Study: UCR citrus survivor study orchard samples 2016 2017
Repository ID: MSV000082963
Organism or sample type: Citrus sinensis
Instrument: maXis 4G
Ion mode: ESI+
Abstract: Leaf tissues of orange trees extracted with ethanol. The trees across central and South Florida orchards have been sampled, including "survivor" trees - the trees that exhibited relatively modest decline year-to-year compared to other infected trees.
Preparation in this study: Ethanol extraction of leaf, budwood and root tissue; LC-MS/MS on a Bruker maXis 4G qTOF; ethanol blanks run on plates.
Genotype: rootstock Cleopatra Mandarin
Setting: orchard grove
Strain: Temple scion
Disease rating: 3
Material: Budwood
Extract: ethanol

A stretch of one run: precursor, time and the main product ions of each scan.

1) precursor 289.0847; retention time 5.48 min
    Peak m/z    intensity
    266.0690          100
    275.0734           85
    257.0630           27
    229.0834           20
    285.0419            8
    251.0674            8
    287.0841            8
    175.0387            7
    248.0602            7
    187.0351            6

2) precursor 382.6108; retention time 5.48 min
    Peak m/z    intensity
    371.1032          100
    266.0683           93
    380.1073           47
    257.0633           38
    275.0735           37
    303.0513           27
    229.0844           21
    362.1017           17
    285.0408           14
    372.1020           11

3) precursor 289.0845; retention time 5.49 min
    Peak m/z    intensity
    266.0707          100
    275.0739           92
    257.0627           25
    229.0829           19
    251.0632           11
    213.0549            6
    287.0827            6
    267.0753            5
    175.0357            5
    211.0762            5

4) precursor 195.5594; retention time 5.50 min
    Peak m/z    intensity
    170.0399          100
    161.0347           58
    193.0568           37
    152.0274           18
    179.0439           17
    182.0492           14
    184.0451            9
    171.0401            7
    155.0858            6
    174.9690            5

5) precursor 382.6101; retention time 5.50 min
    Peak m/z    intensity
    371.1024          100
    266.0680           67
    380.1046           59
    303.0528           25
    229.0848           24
    362.1008           23
    257.0600           14
    275.0753           14
    371.3325           11
    211.0703           10

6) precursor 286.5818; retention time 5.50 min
    Peak m/z    intensity
    275.0736          100
    266.0685           61
    257.0672           32
    229.0852           28
    213.0563           14
    274.1776           13
    211.0698           13
    285.0432           12
    275.3151           10
    248.0447            9

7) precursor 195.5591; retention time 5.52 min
    Peak m/z    intensity
    193.0542          100
    170.0403           54
    152.0282           27
    179.0433           25
    161.0335           24
    174.9737           14
    184.0536           12
     89.0580           11
    156.9582           10
    184.0264           10

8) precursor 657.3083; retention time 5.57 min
    Peak m/z    intensity
    657.3060          100
    413.1829            9
    453.2090            9
    227.0886            3
    227.1253            3
    209.0780            2
    245.1381            2
    129.0549            2
    608.0327            2
    415.1871            2

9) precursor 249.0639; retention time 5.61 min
    Peak m/z    intensity
    226.0466          100
    235.0514           89
    238.0263           54
    219.0360           52
    238.0647           48
    228.0455           44
    230.0486           37
    174.0248           34
    199.0207           34
    197.0974           33

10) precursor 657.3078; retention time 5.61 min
    Peak m/z    intensity
    657.3082          100
    413.1791           16
    453.2046            9
    227.0877            5
    187.0936            4
    245.1304            2
    454.2087            2
    414.1775            2
    285.1390            2
    267.1184            2

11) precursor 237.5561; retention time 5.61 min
    Peak m/z    intensity
    230.0431          100
    197.0282           76
    226.0486           68
    188.0234           65
    228.0499           61
    235.0516           60
    216.1220           46
    211.0148           44
    180.0723           37
    175.0176           32

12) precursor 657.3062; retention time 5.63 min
    Peak m/z    intensity
    657.3109          100
    413.1808           13
    453.2026            8
    414.1890            6
    501.1338            4
    599.2699            3
    227.0864            3
    245.1394            3
    454.2136            2
    267.0935            2

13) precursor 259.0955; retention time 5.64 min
    Peak m/z    intensity
    259.0924          100
    229.0496           29
    234.9402           22
    252.9572           17
    254.9608           16
    205.0490           12
    241.0334           11
    217.0460           10
    176.0499            9
    216.9289            9

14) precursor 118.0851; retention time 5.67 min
    Peak m/z    intensity
    118.0834          100
     76.9288           11
     75.0182            9

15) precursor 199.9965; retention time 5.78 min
    Peak m/z    intensity
    194.0503          100
    185.0450           96
    199.9959           69
    157.9984           49
    176.9778           45
    124.9985           32
    194.9765           29
    188.1005           24
    177.0390           21
    156.0789           20

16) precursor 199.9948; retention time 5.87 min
    Peak m/z    intensity
    176.9812          100
    199.9968           42
    176.0111           32
    194.9902           24
    143.0815           20
    184.9364           20
    174.9807           18
    140.9629           18
    197.0550           15
    175.9709           15

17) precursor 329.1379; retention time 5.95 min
    Peak m/z    intensity
    245.0806          100
    327.1637           81
    175.0362           36
    227.0621           30
    246.0794           27
    199.1344           24
    149.0603           20
    285.1063           19
    103.0784           18
    181.0573           18

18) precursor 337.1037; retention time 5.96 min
    Peak m/z    intensity
    337.1027          100
    297.9017           11
    229.0761           10
     98.9877            9
    197.9668            9
    276.9100            9
    294.8941            8
    330.9219            8
    229.9796            8
    305.0784            8

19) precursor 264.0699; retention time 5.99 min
    Peak m/z    intensity
    226.0298          100
    235.0293           44
    253.0640           43
    212.0307           26
    243.0500           26
    207.1304           22
    252.9359           20
    128.9534           19
    237.0161           18
    173.1907           18

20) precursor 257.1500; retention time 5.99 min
    Peak m/z    intensity
    257.1498          100
    253.0628           28
    229.0647           14
    234.9380           13
    234.0435           12
    252.9473            9
    254.9541            8
    217.0803            8
    181.0145            8
    189.0552            7

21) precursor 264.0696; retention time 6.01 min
    Peak m/z    intensity
    163.0738          100
    245.0502           50
    226.0328           49
    234.0258           45
    253.0630           45
    235.0369           42
    244.0205           35
    243.0463           30
    241.0479           29
    169.9901           28

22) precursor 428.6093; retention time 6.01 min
    Peak m/z    intensity
    417.1033          100
    389.1191           28
    402.0735           17
    395.0657            9
    359.0677            9
    387.0553            8
    372.0407            7
    419.1087            6
    426.1092            6
    374.0995            6

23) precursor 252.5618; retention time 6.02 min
    Peak m/z    intensity
    226.0331          100
    235.0411           56
    250.0596           56
    241.0532           52
    245.0508           47
     99.9866           44
    222.9467           29
    149.0538           27
    216.9850           27
    219.0215           27

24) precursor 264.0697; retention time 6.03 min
    Peak m/z    intensity
    235.0355          100
    245.0533           93
    133.1018           61
    249.0533           58
    212.0356           56
    251.9027           56
    256.9610           56
    169.0708           54
    217.0194           54
    198.9585           53

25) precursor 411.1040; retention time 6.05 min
    Peak m/z    intensity
    119.0845          100
    135.0778           20
    388.8863           20
     91.0561           16
    178.9361           15
    272.8835           13
    327.1880           13
    370.8735           13
     99.0411           12
    272.0523           12

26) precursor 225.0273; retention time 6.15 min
    Peak m/z    intensity
    141.0131          100
    211.0173           79
    202.0102           48
    212.0133           31
    214.0204           29
    140.0301           19
    223.0210           18
    203.0119           17
    163.9766            9
    153.9976            9

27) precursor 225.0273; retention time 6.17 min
    Peak m/z    intensity
    141.0125          100
    211.0119           65
    202.0102           55
    212.0140           35
    214.0217           25
    184.9624           24
    203.0148           15
    193.9493           14
    207.9856           14
    193.0126           13

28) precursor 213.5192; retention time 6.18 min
    Peak m/z    intensity
    141.0127          100
    211.0162           47
    202.0080           47
    212.0129           22
    102.9712           21
    193.0059           21
    125.9800           15
    140.0313           11
    181.0469           11
    161.0175           11

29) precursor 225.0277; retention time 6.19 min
    Peak m/z    intensity
    141.0102          100
    223.0311           96
     90.9738           95
    214.0186           90
    211.0207           65
    225.0272           43
    205.9727           42
    178.9976           41
    213.1144           41
    203.0066           38

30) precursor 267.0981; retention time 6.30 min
    Peak m/z    intensity
    267.0960          100
    255.9001           10
    244.9501            9
    221.9234            9
    158.0397            9
    244.9304            9
    259.0883            8
    243.0175            8
    245.1209            7
    216.9750            6

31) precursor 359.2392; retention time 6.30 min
    Peak m/z    intensity
    359.2435          100
    338.9052           15
    308.9057            9
    327.8864            9
    185.0376            7
    282.0479            7
    343.8894            7
    173.1302            7
    343.0806            7
     85.0270            7

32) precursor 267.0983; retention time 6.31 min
    Peak m/z    intensity
    267.0959          100
    232.1160           15
    235.9308           12
    121.0231           11
    221.1505           11
    194.9036           10
    181.1189            9
    189.0431            8
    221.0007            8
    225.9586            8

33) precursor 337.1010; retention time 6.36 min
    Peak m/z    intensity
    337.1032          100
    335.2178           13
    252.9155            6
    308.9111            6
    335.1152            6
    312.9441            6
    268.0760            6
    321.1073            6
    236.1365            5
    294.9277            5

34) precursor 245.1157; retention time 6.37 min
    Peak m/z    intensity
    189.0519          100
    245.1129           67
    200.9472           23
    131.0490           21
    190.0546           19
    169.9867           14
    176.0426           12
    183.1460           11
    234.1056           11
    173.0914           11

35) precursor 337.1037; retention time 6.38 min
    Peak m/z    intensity
    337.1007          100
    335.2210           20
    292.8958           19
    263.9766           16
    297.8767           16
    312.9317           15
    130.0730           14
    329.9037           14
    105.0387           13
    121.0286           13

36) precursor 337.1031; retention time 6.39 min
    Peak m/z    intensity
    337.1025          100
    121.0028           12
    161.8455            9
    289.7953            7
    312.9243            7
     84.9593            7
    234.9184            7
    121.1010            7
    179.0182            7
    276.8723            7

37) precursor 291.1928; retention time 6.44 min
    Peak m/z    intensity
    291.1910          100
    275.2036           14
    135.0924           10
    261.1466            9
    276.1975            9
    271.8994            9
    248.9400            8
    271.9517            8
     79.0504            8
    123.0821            8

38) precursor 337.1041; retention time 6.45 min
    Peak m/z    intensity
    337.1046          100
    294.9150           23
    123.0761           10
    192.0678           10
    296.9180            9
    140.9576            8
    247.1152            8
    149.0904            7
    169.9866            7
    335.1822            7

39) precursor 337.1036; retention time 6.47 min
    Peak m/z    intensity
    337.1029          100
    299.9052           18
    294.9111           13
    317.9369           10
    234.9632            8
    130.9352            7
    312.9297            7
    195.0154            7
    297.8876            7
    190.1077            7

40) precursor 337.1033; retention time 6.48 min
    Peak m/z    intensity
    337.1019          100
    335.1915           10
    335.2558            9
     99.9865            9
    223.0785            8
    331.2620            8
    201.0232            7
    229.0683            7
    326.9068            7
    192.8670            7

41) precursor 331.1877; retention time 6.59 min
    Peak m/z    intensity
    331.1917          100
    317.9198           21
    300.8769           11
    323.9173           11
    149.0544           11
    258.0389           11
    310.8879           10
    270.0152           10
    277.0377           10
    285.9501            9

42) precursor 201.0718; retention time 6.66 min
    Peak m/z    intensity
    178.0562          100
    176.9759           67
    187.0629           45
    194.9865           25
    169.0771           22
    189.9966           20
    176.0115           19
    163.0830           18
    186.0940           18
    130.0418           15

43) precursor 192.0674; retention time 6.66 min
    Peak m/z    intensity
    178.0501          100
    187.0575           80
    190.0643           62
    180.0680           50
    122.0195           36
    178.1810           36
    181.0366           34
    140.0264           27
    175.0720           24
    185.0988           24

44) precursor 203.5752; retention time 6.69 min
    Peak m/z    intensity
    187.0626          100
    181.0612           68
    178.0588           67
    169.0511           61
    188.9777           37
    200.0251           36
    148.0224           35
    182.0750           35
    192.2205           34
    119.0803           33

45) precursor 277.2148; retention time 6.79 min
    Peak m/z    intensity
    277.2121          100
    135.1150           33
     93.0681           30
    229.9977           26
    121.0994           24
    149.1293           23
    234.9477           20
    253.0083           16
    107.0841           15
    273.9419           13

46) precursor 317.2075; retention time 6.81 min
    Peak m/z    intensity
    317.2086          100
    149.0545           16
    149.0142           12
    186.0726           11
    281.2540           11
    290.9283           11
    299.1930           10
    198.0493            8
    204.9556            8
    190.0264            8

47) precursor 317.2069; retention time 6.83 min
    Peak m/z    intensity
    317.2072          100
    149.0578           42
    150.0600           25
    267.9118           17
    211.8936           15
    231.8848           12
    280.9530           12
    194.1138           12
    315.1782           12
    253.0826           11

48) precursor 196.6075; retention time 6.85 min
    Peak m/z    intensity
    174.9729          100
    192.9664           32
    170.0382           25
    192.9877           22
     93.0696           16
    142.0454           14
    152.0358           14
    164.0753           14
    140.0562           13
    167.0674           12

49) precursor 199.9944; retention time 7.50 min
    Peak m/z    intensity
    199.9937          100
    176.9694           42
    106.9897           35
    176.0083           31
    158.0011           16
    193.9791           16
    194.9996           16
    159.0349           16
    162.0201           15
    160.0919           14

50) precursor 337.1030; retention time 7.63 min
    Peak m/z    intensity
    337.1060          100
    312.3730           11
    328.1552           11
    268.8784            9
    308.9046            9
    335.2527            8
    123.0398            7
    258.9024            7
    321.9082            7
    209.0126            6

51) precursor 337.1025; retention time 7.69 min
    Peak m/z    intensity
    337.1038          100
    312.9162           19
    312.9526           14
    325.9642           13
    214.8655           13
    231.9316           12
    314.8890           12
    318.8731           12
     85.0620            9
    293.1196            9

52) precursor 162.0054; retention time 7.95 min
    Peak m/z    intensity
    133.1043          100
    106.0597           82
    105.0673           79
    120.0876           76
    105.0409           74
    119.0877           74
     83.0878           68
    107.0850           65
    115.9625           62
    121.9844           41

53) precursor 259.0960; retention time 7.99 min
    Peak m/z    intensity
    252.9467          100
    227.0627           66
    205.0476           62
    229.0498           48
    254.9506           44
    159.0347           41
    216.8988           40
    217.0538           38
    214.0253           37
    218.0494           36

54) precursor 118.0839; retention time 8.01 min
    Peak m/z    intensity
    118.0834          100
    115.0279            6

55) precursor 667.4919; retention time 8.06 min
    Peak m/z    intensity
    345.2374          100
    346.2386           26
    243.1712           16
    125.0535           13
     81.0314            5
    544.8528            4
    347.2408            4
     95.0814            4
    408.7082            3
    511.2312            3

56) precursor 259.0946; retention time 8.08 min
    Peak m/z    intensity
    259.0935          100
    229.0454           17
    252.9526           12
    217.0844            8
    236.1222            6
    198.9200            6
    200.9492            6
    172.9669            6
    216.9263            5
    175.0924            5

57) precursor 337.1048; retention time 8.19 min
    Peak m/z    intensity
    337.1047          100
    308.9081           16
    310.8933           13
    317.1852           13
    226.9473           13
    312.9313           12
    268.8789           11
    249.1778           10
    211.1116            8
    236.0077            8

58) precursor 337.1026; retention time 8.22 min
    Peak m/z    intensity
    337.1023          100
    223.1326           16
    264.1281           15
    144.0010           14
    294.9128           12
    291.1969           12
    299.7018           11
    314.8840           11
    159.0680           11
    240.8927           11

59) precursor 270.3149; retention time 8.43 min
    Peak m/z    intensity
    177.0888          100
    123.1178           89
    242.9294           84
    258.1494           84
    218.9946           70
    237.1185           70
    200.9673           65
    227.9551           65
    229.9182           62
    246.0458           62

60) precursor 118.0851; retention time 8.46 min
    Peak m/z    intensity
    118.0859          100
     76.9279           14

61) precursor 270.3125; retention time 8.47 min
    Peak m/z    intensity
    270.3133          100
    246.9558           18
    212.9190           15
    202.9520           14
    221.8784           11
    203.0293            9
    117.9612            6
    135.9472            6

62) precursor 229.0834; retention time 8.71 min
    Peak m/z    intensity
    229.0851          100
    175.0351           12
    187.0397           10
    208.0703            7
    186.9539            7
    171.0757            7
    200.9519            7
    213.0487            7
    214.0568            6
    204.9753            5

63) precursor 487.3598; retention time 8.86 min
    Peak m/z    intensity
    487.3595          100
    368.8987           24
    446.8599           17
    370.3842           14
    411.3601           13
    428.8409           13
    339.8825           12
    451.8298           12
    428.1367           12
    406.3658           11

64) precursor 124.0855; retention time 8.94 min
    Peak m/z    intensity
    124.0860          100
     84.9580           15
     94.8961            4
    102.9645            4
    113.9605            2

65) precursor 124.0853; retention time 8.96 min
    Peak m/z    intensity
    124.0856          100
    116.9692            4
    115.9639            3
     99.9498            2

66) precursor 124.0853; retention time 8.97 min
    Peak m/z    intensity
    124.0852          100
     84.9583           14
    102.9687           10
     82.0266            3
    107.0557            3

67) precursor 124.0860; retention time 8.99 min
    Peak m/z    intensity
    124.0851          100
     84.9585            7
    120.0444            4
     83.0592            4
    115.9634            3

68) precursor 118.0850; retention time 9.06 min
    Peak m/z    intensity
    118.0862          100
     76.9326            6

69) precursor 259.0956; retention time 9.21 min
    Peak m/z    intensity
    259.0934          100
    252.9488           38
    229.0467           32
    217.0527           23
    205.1180           12
    205.0461           11
    249.9405           11
    236.0178           10
    219.8956           10
    170.0440            9

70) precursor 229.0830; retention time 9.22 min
    Peak m/z    intensity
    229.0830          100
    175.0390           13
    159.0458           11
    214.0624           10
     97.0994            7
    186.9575            7
    158.0780            7
    208.9142            7
    197.0654            6
    200.9472            6

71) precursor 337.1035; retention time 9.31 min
    Peak m/z    intensity
    337.0999          100
    239.9590           17
    271.9998           16
    290.8946           14
    258.0601           13
    313.9145           13
    333.9044           12
    160.0370           12
    308.9075           12
     87.0431           11

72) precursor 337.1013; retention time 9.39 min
    Peak m/z    intensity
    303.0208          100
    214.0400           83
    227.1254           81
    285.8671           78
    310.8152           78
    312.9064           78
    301.8502           75
    256.1208           72
    314.9130           69
    232.8482           67

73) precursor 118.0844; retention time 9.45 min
    Peak m/z    intensity
    118.0846          100
     76.9287            7

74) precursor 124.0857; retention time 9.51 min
    Peak m/z    intensity
    124.0845          100
     84.9586            8

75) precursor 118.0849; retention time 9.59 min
    Peak m/z    intensity
    118.0853          100
     94.9432            9
     76.9337            7

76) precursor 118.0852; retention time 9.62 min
    Peak m/z    intensity
    118.0854          100
    104.9404            6

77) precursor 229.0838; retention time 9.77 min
    Peak m/z    intensity
    229.0824          100
    213.0473           20
    187.0363           18
    181.9508           12
    204.9676           12
    185.0451           11
    164.1481            9
    186.9523            9
    154.0182            7
    169.1144            7

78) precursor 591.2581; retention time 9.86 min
    Peak m/z    intensity
    591.2587          100
    487.2556            9
    533.2447            8
    474.2448            7
    461.2260            7
    473.2403            5
    433.2397            5
    488.2582            5
    532.2415            4
    534.2718            4

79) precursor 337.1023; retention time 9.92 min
    Peak m/z    intensity
    337.1027          100
    293.8769           17
    320.8809           16
    295.1152           15
    295.8876           14
    335.2737           13
    267.9092           12
    305.1183           11
    258.8545           10
    300.9034           10

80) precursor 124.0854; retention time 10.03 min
    Peak m/z    intensity
    124.0860          100
    102.9654            5
    122.0246            5
    115.9410            4
     81.0136            4
    115.9639            3
    100.0305            3
    112.9397            2
     82.0245            2

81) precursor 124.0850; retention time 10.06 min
    Peak m/z    intensity
    124.0850          100
    109.0392            6
    100.0199            4
    102.9677            4
    120.9822            3
    121.9860            3
     93.9545            2
     84.9580            2

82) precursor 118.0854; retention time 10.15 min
    Peak m/z    intensity
    118.0845          100
    104.9369            4
     96.9924            2

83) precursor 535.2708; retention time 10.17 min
    Peak m/z    intensity
    535.2708          100
    447.2205           22
    434.2443           11
    419.2236            9
    461.2409            8
    298.2606            8
    406.2043            6
    435.2392            6
    436.2460            5
    507.2812            5

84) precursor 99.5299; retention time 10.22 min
    Peak m/z    intensity
     97.0266          100
     96.0079           88
     78.9969           54
     88.0183           21

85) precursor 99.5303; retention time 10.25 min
    Peak m/z    intensity
     96.9981          100
     89.0032           49
     98.0060           43
     97.0311           35
     88.0031           31

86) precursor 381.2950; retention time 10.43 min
    Peak m/z    intensity
    381.2931          100
    378.7900           17
    313.8540           14
    275.8355           11
    292.8412            9
     95.0866            8
    373.2816            8
    356.1927            8
    109.1005            8
    368.7725            8

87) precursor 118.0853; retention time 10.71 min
    Peak m/z    intensity
    118.0847          100
    103.9547            3

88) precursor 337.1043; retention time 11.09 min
    Peak m/z    intensity
    337.1021          100
    335.2450           17
    163.9054           14
    290.8631           13
    248.8599           12
    276.8734           11
    295.8210           10
    273.9978           10
    308.9023           10
    150.1004            9

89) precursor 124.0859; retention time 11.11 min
    Peak m/z    intensity
    124.0851          100
    121.0458            2
    100.0336            2
    119.0194            2
     84.0267            2
    116.9726            2

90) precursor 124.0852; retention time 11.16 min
    Peak m/z    intensity
    124.0853          100
    109.0356            2

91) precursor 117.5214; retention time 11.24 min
    Peak m/z    intensity
     85.0330          100
    116.0022           58

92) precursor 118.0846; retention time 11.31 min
    Peak m/z    intensity
    118.0841          100
     76.9320            6
     94.9385            5
     75.9324            4
    112.9532            3

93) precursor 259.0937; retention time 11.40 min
    Peak m/z    intensity
    259.0941          100
    253.9035           19
    117.9585           12
    161.0594           12
    234.8850           11
    252.9605           11
    217.0449            9
    198.9208            8
    234.9286            8
     90.9739            8

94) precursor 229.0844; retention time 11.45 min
    Peak m/z    intensity
    229.0824          100
    214.0546           20
    213.0515           17
    175.0376           16
    119.9753           14
    186.9685           14
    222.9184           12
    185.0435           12
    142.9947           11
    188.0430            9

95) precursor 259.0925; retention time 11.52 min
    Peak m/z    intensity
    259.0956          100
    229.0505           24
    252.9070           19
    216.8912           16
    235.8909           14
    233.9021           13
    253.9101           13
    178.9190           12
    243.0604           12
    257.2458           11

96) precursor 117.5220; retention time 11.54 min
    Peak m/z    intensity
     76.9307          100

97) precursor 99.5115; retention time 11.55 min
    Peak m/z    intensity
     97.0094          100
     88.0042           94
     97.0424           38
     96.9381           15

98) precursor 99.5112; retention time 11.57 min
    Peak m/z    intensity
     97.0103          100
     98.0069           28
     88.0047           16
     89.0008           12

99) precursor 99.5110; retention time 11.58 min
    Peak m/z    intensity
     97.0093          100
     96.0104           16

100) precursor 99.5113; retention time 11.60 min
    Peak m/z    intensity
     99.5108          100
     97.0080           35
     90.5082           19
     97.5304           19
     89.9477           10

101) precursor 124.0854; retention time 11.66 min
    Peak m/z    intensity
    124.0851          100
    107.9267            2
     90.9867            1
     83.0541            1
    116.9673            1
    107.0615            1
    115.9613            1

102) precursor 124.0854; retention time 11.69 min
    Peak m/z    intensity
    124.0849          100
    115.9601            1
    117.9959            1

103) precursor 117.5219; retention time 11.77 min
    Peak m/z    intensity
    107.0171          100
    100.0742           92
    112.9540           92

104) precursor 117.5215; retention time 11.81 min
    Peak m/z    intensity
    102.9573          100
     76.9312           67
     95.9489           51
     94.9356           31

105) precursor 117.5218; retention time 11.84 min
    Peak m/z    intensity
     76.9324          100
     75.0546           36
    115.9656           29
    112.9549           25

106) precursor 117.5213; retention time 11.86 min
    Peak m/z    intensity
    107.0191          100
     76.9307           41

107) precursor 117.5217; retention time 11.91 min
    Peak m/z    intensity
     94.9412          100
     76.9341           52
     96.9389           46

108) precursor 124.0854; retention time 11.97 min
    Peak m/z    intensity
    124.0854          100
     84.9603            1
     97.0678            1
    115.9571            1
     79.0541            1

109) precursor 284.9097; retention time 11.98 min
    Peak m/z    intensity
    261.8930          100
    279.9052           51
    238.8779           27
    211.8799           20
    262.8853           19
    220.8644           16
    281.8989           14
    283.1431           14
    202.8705           12
    263.8850           12

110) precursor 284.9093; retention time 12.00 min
    Peak m/z    intensity
    279.9016          100
    261.8908           88
    243.8825           34
    115.9635           23
    220.8838           22
    280.9037           20
    281.9009           18
    228.8903           17
    245.0303           17
    256.8869           14

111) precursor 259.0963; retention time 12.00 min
    Peak m/z    intensity
    205.0334          100
    253.9021           83
    235.9983           64
    117.9533           60
    199.0962           57
    244.1110           57
    206.0279           55
    216.0412           55
    227.0667           53
    257.1284           53

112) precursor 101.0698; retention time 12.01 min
    Peak m/z    intensity
    101.0693          100
     98.0132            7
     97.0267            7

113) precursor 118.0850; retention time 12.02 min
    Peak m/z    intensity
    118.0851          100
     76.9329            5

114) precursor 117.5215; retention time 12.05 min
    Peak m/z    intensity
    115.9609          100
     75.9461           81

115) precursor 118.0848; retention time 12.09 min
    Peak m/z    intensity
    118.0846          100
     96.9380            4
     94.9415            4

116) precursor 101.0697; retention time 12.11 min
    Peak m/z    intensity
    101.0685          100
     98.0097           21
     88.0493            8
     89.0006            6

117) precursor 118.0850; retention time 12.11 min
    Peak m/z    intensity
    118.0855          100
     94.9463            4

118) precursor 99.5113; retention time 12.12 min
    Peak m/z    intensity
     97.0096          100
     96.1013           45
     97.9963           21
